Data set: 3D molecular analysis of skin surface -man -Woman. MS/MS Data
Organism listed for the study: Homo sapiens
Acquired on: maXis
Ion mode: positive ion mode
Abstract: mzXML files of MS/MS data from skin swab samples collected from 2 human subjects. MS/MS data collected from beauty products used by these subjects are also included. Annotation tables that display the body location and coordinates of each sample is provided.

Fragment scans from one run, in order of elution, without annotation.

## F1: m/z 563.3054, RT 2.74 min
# Minor
517.2156
# Major
196.0303, 221.0813, 249.1057, 277.1366, 305.0888, 321.0641, 367.1039, 441.8471, 543.3073, 544.3148, 545.3127, 556.9108, 561.1920
# Dominant
184.0236, 201.0881, 219.1212, 265.1361, 305.1549, 321.1319, 321.9811, 322.9529, 388.1555, 389.0380, 402.0968, 446.2244, 459.7629, 467.0358, 487.1307, 501.6727, 517.1523, 518.1573, 560.3306, 561.3286

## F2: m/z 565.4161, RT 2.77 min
# Minor
99.9134, 134.1582, 174.0645, 235.1040, 239.0715, 249.1056, 265.1328, 265.1944, 267.1453, 271.0588, 279.1275, 307.1636, 320.1021, 323.1459, 324.0945, 343.1030, 349.1293, 351.1769, 376.0904, 394.2908, 403.1427, 445.1152, 456.1944, 459.2083, 485.9850, 498.6555, 503.1130, 521.1143, 541.0507, 548.7329, 551.0892, 555.3762, 563.2087, 563.2770, 563.3243
# Dominant
563.1356

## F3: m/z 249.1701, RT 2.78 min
# Minor
151.0934, 193.0745
# Major
105.0330, 115.0534, 115.9579, 132.0440, 141.0690, 155.0468, 157.0676, 172.0777, 201.1050, 202.0542, 205.0206, 205.1231, 223.9066
# Dominant
128.0662, 143.0777, 144.0503, 156.0568, 173.0609, 177.0249, 187.0711, 207.1027, 208.9940, 221.0930, 231.1077, 242.1145, 247.2405

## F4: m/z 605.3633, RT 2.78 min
# Major
321.1924, 341.1119, 342.9187, 405.1587, 432.3044, 446.5437, 464.1119, 517.1747, 521.1189, 522.1187, 526.1181, 544.3052, 587.2229, 587.3145, 588.3421
# Dominant
189.0509, 243.0163, 249.1118, 250.1021, 258.0434, 273.0937, 297.1579, 303.0798, 325.0839, 354.9420, 382.9590, 425.8542, 432.2755, 484.0569, 485.1300, 498.2468, 499.1932, 504.0462, 543.1262, 601.7819

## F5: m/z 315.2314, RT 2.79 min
# Minor
116.0608, 119.9534, 132.0921, 134.1075, 152.0585, 155.0815, 161.0929, 170.0556, 188.0645, 199.0841, 209.0947, 212.0224, 221.0368, 224.0227, 226.0943, 231.0820, 237.0946, 241.2175, 253.1194, 255.2320, 259.1249, 275.0767, 276.1007, 282.0806, 292.1951, 295.1924, 296.1161, 297.1442, 305.0887, 306.0939
# Major
151.0384, 162.1021, 211.0888, 280.1466, 298.1500
# Dominant
279.1362

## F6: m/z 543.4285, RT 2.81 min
# Major
111.0445, 133.0863, 155.0707, 175.0949, 177.1180, 181.0851, 195.1007, 195.1230, 199.1037, 202.0965, 219.1475, 239.0960, 261.1401, 263.0342, 265.2364, 286.2833, 305.1639, 307.1425, 309.1894, 314.1669, 343.1028, 344.1060, 349.1850, 455.2385, 475.0937, 480.4998, 488.1541, 500.2872, 510.0048, 510.5037, 541.1853, 541.7917
# Dominant
181.0507, 199.0588, 239.1524, 541.2542

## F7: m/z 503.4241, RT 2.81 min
# Minor
397.2436, 413.1060, 419.4238, 434.2301
# Major
131.0672, 133.1024, 154.0202, 167.9990, 177.1127, 205.0917, 220.8326, 221.1373, 224.8692, 239.0822, 265.1635, 305.0677, 309.1894, 353.2195, 354.1476, 368.9969, 371.2325, 386.6591, 413.1678, 415.2411, 416.0403, 431.1053, 441.3199, 449.8122, 451.8613, 459.2891, 461.1630, 461.2228, 463.0711, 501.2000
# Dominant
133.0838, 309.9701

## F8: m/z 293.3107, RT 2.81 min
# Minor
97.0268, 118.9943, 123.1164, 145.0144, 167.8933, 174.9686, 180.0637, 187.9608, 197.8647, 203.9450, 208.0630, 211.1251, 214.0261, 250.1681, 257.1874, 273.2152, 274.2160, 277.7031, 291.1283
# Major
130.0033, 161.1357
# Dominant
160.1310

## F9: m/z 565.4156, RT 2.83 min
# Minor
517.7993, 531.0082, 561.1492
# Major
122.8582, 169.0995, 187.1216, 191.0065, 206.0332, 207.0712, 209.0141, 286.9166, 291.1246, 293.0289, 297.1441, 313.1979, 314.1353, 325.1556, 415.2494, 454.2330, 454.6742, 481.0191, 488.1366, 503.3138, 504.2919, 529.8992, 562.1819, 562.2338
# Dominant
229.7681, 304.8559, 321.1281, 423.1116, 513.2905, 563.1803

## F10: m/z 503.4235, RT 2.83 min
# Trace
458.2323
# Minor
134.0891, 222.0763, 223.0886, 224.0823, 319.7924, 323.0493, 353.1935, 355.1669, 362.0773, 365.0023, 373.0750, 444.9977, 447.2376, 456.1603, 459.0078, 459.2791, 460.1510, 460.7017, 462.8139, 486.2860, 501.1734
# Major
131.0923, 177.1151, 219.1181, 241.0352, 327.1931, 368.0040, 371.2253, 441.0651
# Dominant
133.0847

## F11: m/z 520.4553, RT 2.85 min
# Minor
219.0945, 423.0666, 485.1825, 499.9714
# Major
177.1149, 185.9530, 186.0588, 200.0482, 201.0880, 216.9410, 224.1061, 237.1197, 239.0622, 239.0837, 259.8268, 266.1640, 270.1096, 283.1694, 320.9855, 364.3829, 365.1011, 377.0671, 383.1693, 410.0595, 417.1490, 425.0866, 427.7162, 428.1813, 432.0644, 485.3008, 504.3112, 505.3156, 517.2741, 517.6815
# Dominant
133.0871, 503.3086

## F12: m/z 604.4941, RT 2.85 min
# Minor
143.0016, 155.0641, 169.0374, 177.1149, 178.0217, 181.0450, 201.1190, 255.0222, 269.1001, 288.1785, 299.2297, 309.1921, 329.1611, 334.0526, 367.1418, 389.0220, 437.2498, 445.1571, 457.0489, 476.3263, 481.2618, 490.2357, 499.2658, 521.0733, 539.1917, 547.2888, 559.1524, 569.3140, 571.6760, 587.4060, 601.2205
# Major
261.1337, 290.1782, 588.3223, 589.3463
# Dominant
587.3268

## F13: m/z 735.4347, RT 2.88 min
# Minor
573.0182, 574.5148, 603.7601
# Major
231.0486, 239.0714, 272.9423, 275.0568, 330.9866, 371.1059, 415.0870, 431.9320, 468.2186, 489.9669, 499.2019, 502.9967, 547.1212, 571.0861, 616.0644, 674.8448
# Dominant
177.0434, 202.9488, 281.8532, 332.1641, 372.1454, 390.0233, 431.0764, 435.1511, 495.1778, 499.1530, 519.1855, 552.0422, 568.5450, 579.1406, 644.1423, 673.1247, 679.1730

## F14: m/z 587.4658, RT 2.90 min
# Major
133.0864, 218.1238, 221.1345, 226.9149, 228.0342, 265.0940, 267.0869, 285.1433, 307.1218, 325.0624, 337.0963, 357.1196, 367.9354, 419.2488, 438.2366, 473.1184, 485.2923, 500.2831, 501.2404, 530.1284, 543.3073
# Dominant
163.0789, 183.1770, 283.1711, 305.1670, 312.9516, 313.1628, 407.1839, 418.1170, 432.1225, 452.1831, 456.2583, 477.4867, 485.9237, 572.1949, 585.2881

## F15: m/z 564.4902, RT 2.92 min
# Minor
131.0764, 133.0887, 177.1176, 178.0643, 202.8582, 218.9886, 219.1270, 221.1326, 223.1540, 237.0086, 252.9928, 265.1572, 266.1609, 303.1248, 335.1483, 341.0936, 364.1628, 367.0238, 371.2020, 384.0229, 397.2398, 416.2597, 441.2574, 485.1520, 485.5728, 498.0470, 505.1279, 508.3080, 517.1205, 525.0052, 538.0421, 549.3718, 561.2012, 561.3191
# Major
548.3375
# Dominant
547.3307

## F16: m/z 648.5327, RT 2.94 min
# Minor
133.0818, 133.1093, 175.1239, 177.1070, 191.0724, 198.9353, 207.0998, 211.0615, 225.0782, 239.1545, 261.1302, 301.1223, 319.1202, 324.1409, 328.1295, 329.1575, 331.1785, 332.0191, 349.1924, 357.1420, 375.2187, 393.2128, 419.2486, 437.2331, 464.4161, 498.0334, 515.6508, 536.5705, 543.2930, 566.2938, 573.1374, 633.3587, 635.3604
# Major
574.4624, 632.3634
# Dominant
631.3505

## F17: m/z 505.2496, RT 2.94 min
# Major
137.0940, 155.0418, 183.0988, 190.2263, 213.1857, 222.8598, 225.0394, 262.0896, 313.1521, 341.2295, 342.0238, 376.9512, 380.9718, 414.1755, 418.1656, 419.5013, 432.1595, 435.0142, 440.9731, 447.6837, 453.2920, 454.5341, 497.1147, 502.1894
# Dominant
91.0538, 133.1039, 134.1167, 149.0021, 265.1360, 348.1670, 370.0527, 376.0555, 433.2812, 443.1660, 450.2682, 463.4561

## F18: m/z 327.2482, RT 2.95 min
# Major
95.0846, 101.0502, 119.0833, 129.0522, 135.1163, 140.1417, 143.0825, 155.1087, 179.1038, 189.8176, 195.1202, 207.1342, 208.0998, 222.9994, 230.1090, 237.0085, 237.0422, 239.0837, 249.1055, 254.9237, 256.8238, 265.1100, 267.2574, 268.1218, 268.2684, 273.1857, 281.0284, 286.2799, 291.2061, 303.1351, 304.1371, 305.1547, 309.1674, 316.1839, 325.1962
# Dominant
285.2778

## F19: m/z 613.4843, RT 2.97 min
# Major
240.8529, 272.2722, 303.0658, 303.0901, 331.1532, 369.2340, 375.0876, 377.0594, 386.1233, 389.1241, 399.0381, 412.2058, 414.1472, 453.1099, 522.1412, 582.4494, 587.0637, 611.3199, 611.3719
# Dominant
150.0654, 183.0773, 260.2856, 267.1582, 307.8823, 311.0676, 357.0216, 377.0246, 460.5309, 477.8735, 496.1879, 499.1931, 523.9979, 538.7251, 546.1443, 593.5561, 610.3806

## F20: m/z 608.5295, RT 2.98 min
# Major
79.0283, 208.0573, 227.0556, 234.9301, 235.1161, 265.1360, 267.1550, 281.1389, 283.0337, 291.0567, 316.0566, 327.1175, 332.1424, 340.9796, 391.0024, 420.0312, 425.1153, 434.0146, 479.1052, 513.1011, 521.0688, 526.0495, 529.5922, 534.1811, 542.7737, 571.1052, 588.4722, 589.3414, 592.3739, 605.0026, 605.2719, 606.2066, 606.5403
# Dominant
133.0851, 591.3550, 605.2189

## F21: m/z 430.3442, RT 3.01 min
# Minor
233.1374, 428.7789
# Major
95.0827, 99.0476, 102.0891, 151.0299, 157.9592, 159.0665, 197.0457, 218.0886, 225.0843, 225.1112, 267.1552, 268.1643, 278.1611, 279.1144, 288.9764, 289.0644, 291.1554, 301.1156, 341.0644, 371.1101, 371.2596, 378.1926, 396.9030, 406.2410, 410.3701, 424.2300, 428.7006
# Dominant
115.0385, 115.0543, 140.0523, 216.1254, 225.1769, 298.1985

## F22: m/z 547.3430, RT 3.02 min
# Major
223.0441, 285.0930, 401.9094, 489.5139, 545.1932
# Dominant
93.9376, 98.9908, 103.9409, 114.9489, 152.0758, 160.9869, 243.0909, 246.1125, 261.0471, 267.1520, 268.1415, 320.9252, 333.1988, 347.1767, 349.9405, 352.0578, 364.1554, 368.1607, 401.1239, 439.8043, 453.5509, 456.0417, 479.2973, 508.9723, 510.0817, 519.7846, 526.9996, 527.5250, 544.2214, 545.1409, 547.3364

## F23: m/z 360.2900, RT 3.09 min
# Major
89.0675, 111.0425, 163.0713, 175.0950, 192.0391, 225.0186, 226.9598, 227.1697, 241.1346, 243.0660, 263.1505, 275.0735, 285.1625, 289.9851, 299.1644, 305.1617, 308.6824, 310.0823, 316.6796, 319.6715, 323.1316, 327.0816, 329.1865, 338.1956, 338.7055, 341.1010, 351.1995, 357.2135, 358.7231
# Dominant
133.0844, 197.1098

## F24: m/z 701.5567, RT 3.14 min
# Minor
368.9284, 376.4456, 686.4160
# Major
259.1089, 306.0766, 319.0813, 322.0060, 372.9484, 456.1436, 532.7614, 553.6802, 594.2305, 604.2202, 628.9723, 652.3091, 682.4027, 683.0535, 698.2901, 698.3637
# Dominant
205.0520, 241.1280, 269.9267, 343.1215, 398.1684, 493.0906, 544.6670, 545.1909, 585.0121, 627.2917, 699.9947

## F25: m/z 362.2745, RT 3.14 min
# Major
146.0514, 157.9941, 161.9021, 163.0789, 167.0643, 175.0293, 188.1055, 246.9935, 251.9685, 270.1654, 305.1097, 307.7743, 311.1169, 331.1281, 345.1775, 360.1810, 360.6931
# Dominant
144.0744, 210.1129, 225.0156, 231.9297, 248.0955, 250.0896, 253.0783, 281.0885, 308.1723, 326.1431, 339.8601, 351.1998, 351.7048

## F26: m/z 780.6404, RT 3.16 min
# Major
92.0323, 98.9848, 135.0747, 217.2606, 267.1258, 341.1266, 343.1084, 345.1552, 349.1925, 402.1176, 415.2574, 449.0236, 453.2625, 481.2504, 482.2724, 494.2663, 500.1717, 648.1838, 661.1556, 671.5926, 682.4595, 719.4264, 763.3487, 763.4882, 764.4245, 778.9523
# Dominant
123.0435, 153.0243, 375.1879, 395.2136, 506.7882, 607.7906, 622.1789, 749.2694, 763.4233, 765.4363

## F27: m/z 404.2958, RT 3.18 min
# Major
129.0839, 138.0672, 179.0133, 190.9927, 217.1169, 221.1373, 232.1297, 245.0677, 252.1231, 254.1650, 259.0447, 274.1369, 304.0504, 313.1063, 318.1648, 331.1713, 334.9005, 355.1256, 358.1052, 373.0788, 373.7094, 389.2732, 394.7175, 401.1969, 401.7260, 402.1564, 402.3519
# Dominant
296.1503, 342.1085, 393.2067, 393.7073

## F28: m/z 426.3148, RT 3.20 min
# Minor
90.0635, 133.0880, 137.0614, 143.1443, 149.0871, 151.0395, 173.8912, 177.1139, 186.0914, 197.1153, 208.1061, 229.2315, 243.0845, 252.1228, 265.1360, 273.0213, 307.1696, 310.0539, 323.0027, 362.6833, 363.3202, 369.1117, 388.0768, 389.0102, 393.2307, 394.0576, 398.0570, 416.2223, 421.3044, 423.7312, 424.2361, 424.7274, 424.7556
# Major
318.1635
# Dominant
415.2225, 415.7265

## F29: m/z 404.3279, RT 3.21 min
# Major
111.0445, 168.0764, 175.0953, 177.1096, 197.1042, 199.0981, 202.1673, 202.1955, 209.0831, 209.1580, 219.1181, 240.1155, 241.1306, 257.8548, 261.1337, 285.1725, 307.1759, 307.6659, 351.1956, 370.0565, 371.2248, 373.2072, 382.2213, 388.1317, 401.7256, 402.1643
# Dominant
133.0882, 179.1997, 263.1433, 270.9736, 283.1743, 308.9935, 309.1940, 329.1852, 356.1049, 393.7127

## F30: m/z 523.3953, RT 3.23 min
# Major
135.0007, 228.1243, 350.1896, 362.1606, 409.2581, 504.1578
# Dominant
147.0413, 174.9634, 181.0472, 194.0766, 195.1341, 219.0239, 220.0350, 274.0612, 297.1338, 297.7824, 315.1694, 343.1126, 369.1346, 404.2620, 423.0625, 477.6735, 479.1096, 480.3953, 485.1475, 490.2724, 500.2651, 501.0882, 512.2833, 512.7845, 512.7996, 512.8191, 520.2697, 520.7910, 521.2901, 521.7731

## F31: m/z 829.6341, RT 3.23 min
# Major
135.8528, 179.0160, 208.0085, 209.0832, 272.1015, 326.0424, 491.0203, 539.0854, 552.1920, 603.1492, 635.1749, 675.1242, 682.9430, 723.6380, 739.4112, 826.2984, 826.9620
# Dominant
164.9237, 177.0567, 230.8128, 234.0800, 280.9888, 311.0957, 370.0833, 457.1723, 462.0908, 603.2177, 652.0598, 683.1874, 705.5540, 706.9711, 711.2204, 727.5882, 785.2346, 825.2692, 827.2767

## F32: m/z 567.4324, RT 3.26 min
# Major
123.0612, 125.0557, 250.1460, 265.1360, 266.2451, 291.1280, 311.7206, 319.0989, 321.1566, 323.1673, 339.0423, 393.2110, 415.2493, 463.1477, 496.2101, 507.0748, 514.2736, 521.0097, 523.1783, 524.1755, 528.1462, 529.9861, 534.2869, 541.1431, 542.2823, 542.8107, 549.1616, 550.9956, 564.2922, 564.8114, 565.2681, 565.3174, 565.8298
# Dominant
556.3080, 556.8033

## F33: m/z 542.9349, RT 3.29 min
# Major
133.0817, 245.0832, 250.1428, 258.0113, 265.1456, 266.0698, 301.9064, 316.1877, 323.9796, 327.2009, 328.1762, 334.1033, 335.0824, 335.1479, 343.1039, 349.1833, 368.1946, 394.0772, 416.2675, 442.1018, 449.2552, 470.2745, 484.2711, 498.4907, 506.7566, 509.9912, 510.6160, 515.1581, 523.3010, 527.0766, 534.8203, 535.2977
# Dominant
155.0715, 534.2926, 534.7809, 540.8282

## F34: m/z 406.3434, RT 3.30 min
# Major
110.9774, 128.1452, 130.0737, 138.0626, 148.9876, 155.0988, 179.1145, 182.0530, 191.1440, 194.9757, 197.1097, 208.9221, 222.1385, 229.1472, 241.1155, 243.1590, 265.0291, 265.0809, 285.1600, 301.1464, 306.1461, 319.1025, 331.7183, 343.0218, 370.7075, 373.2409, 398.2397, 404.1987, 404.2340
# Dominant
105.0718, 131.0695, 146.0922, 177.1056, 179.0612, 227.0677, 389.0534

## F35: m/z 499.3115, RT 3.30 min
# Major
170.1075, 228.8852, 233.0704, 268.1022, 295.0351, 357.1833, 385.0723, 395.7302, 431.1550, 450.1373, 451.2102, 460.8127, 485.2877, 491.5804
# Dominant
140.0381, 167.0719, 177.1096, 181.0530, 200.1045, 211.0615, 217.0847, 224.9379, 251.1510, 251.2109, 332.0989, 339.2219, 345.0849, 362.1038, 382.0289, 417.9337, 432.1761, 441.7213, 467.2368, 470.3524, 497.1779, 497.2675

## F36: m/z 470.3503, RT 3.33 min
# Major
147.0437, 165.0898, 207.0082, 217.1071, 228.0041, 258.9936, 264.0776, 284.0892, 295.0624, 322.1309, 323.2281, 328.0827, 340.1788, 358.9153, 365.8582, 377.1638, 392.1483, 392.2350, 393.1931, 398.0134, 412.7959, 421.8438, 426.1458, 428.1402, 432.5195, 435.2052, 437.2290, 448.5304, 451.2779, 467.2543, 467.5044, 467.7066
# Dominant
459.2567, 459.7522, 467.7614, 468.2593

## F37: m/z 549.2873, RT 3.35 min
# Major
109.0242, 177.1097, 181.0504, 250.9084, 286.0546, 300.1702, 312.1882, 345.0888, 358.1582, 415.2374, 415.9838, 416.9989, 431.2710, 459.2894, 512.8491, 519.9207, 532.2885, 539.8251, 545.4846, 547.3357
# Dominant
115.9558, 191.0726, 220.0027, 272.1575, 300.9050, 345.7581, 364.9265, 379.0443, 398.1327, 423.0382, 463.0025, 463.5121, 469.0848, 490.5930, 527.4655, 547.1449

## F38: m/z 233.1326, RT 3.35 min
# Minor
159.1216
# Major
102.1112, 191.9647
# Dominant
113.9629, 132.9992, 159.0664, 161.9780, 169.0737, 183.0666, 209.0775, 212.0079, 212.1383, 217.1082, 225.0634

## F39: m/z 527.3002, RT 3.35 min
# Minor
95.9734, 97.0289, 98.0724, 127.0395, 129.1156, 137.0615, 138.0276, 140.0476, 150.0582, 170.0739, 272.1181, 283.0774, 303.1111, 325.0915, 331.1245, 342.0167, 437.9659, 439.0326, 489.2717, 503.7873, 505.1683, 508.2857
# Major
110.0356, 153.0531, 165.0899, 172.8277, 183.0559, 185.0853, 199.0604, 291.1285, 335.1811, 345.2367, 482.2595, 525.2638
# Dominant
181.0484, 343.0977

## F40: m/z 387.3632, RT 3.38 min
# Trace
253.1289
# Minor
106.0387, 135.0007, 161.0576, 206.1334, 240.0355, 248.0547, 250.1556, 279.0578, 303.0036, 308.0605, 325.9742, 333.2132, 341.2333, 343.1067, 351.2518, 352.1063, 367.1572, 369.1960, 385.1545
# Dominant
205.1302
